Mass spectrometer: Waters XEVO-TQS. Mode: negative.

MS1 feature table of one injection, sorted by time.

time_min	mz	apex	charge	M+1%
3.75	94.680	2.2e6	-	-
3.75	479.235	2.1e6	-	-
3.75	478.979	2.0e6	-	-
3.75	479.363	2.0e6	-	-
3.75	77.137	1.9e6	-	-
3.75	119.009	1.8e6	-	-
3.75	283.862	1.7e6	-	-
3.75	399.027	1.7e6	-	-
3.75	255.886	1.7e6	-	-
3.75	255.822	1.6e6	-	-
3.75	498.695	1.6e6	-	-
3.75	449.597	1.4e6	-	-
3.75	256.270	1.4e6	-	-
3.75	76.497	1.3e6	-	-
3.75	265.425	1.2e6	-	-
3.80	254.990	6.7e6	-	-
3.80	283.094	6.5e6	-	-
3.80	283.030	6.3e6	-	-
3.80	478.211	5.4e6	-	-
3.80	450.109	5.0e6	-	-
3.80	282.710	4.3e6	-	-
3.80	478.595	4.0e6	-	-
3.80	180.087	2.9e6	-	-
3.80	256.078	2.5e6	-	-
3.80	95.192	1.6e6	-	-
3.80	421.176	1.5e6	-	-
3.80	399.219	1.2e6	-	-
3.80	118.497	1.0e6	-	-
3.80	241.098	9.1e5	-	-
3.80	266.961	8.7e5	-	-
3.84	255.054	7.7e6	-	-
3.84	62.219	4.3e6	-	-
3.84	478.531	4.1e6	-	-
3.84	477.827	3.8e6	-	-
3.84	479.427	2.4e6	-	-
3.84	180.343	2.2e6	-	-
3.84	179.575	1.9e6	-	-
3.84	94.872	1.7e6	-	-
3.84	421.111	1.2e6	-	-
3.84	227.142	1.1e6	-	-
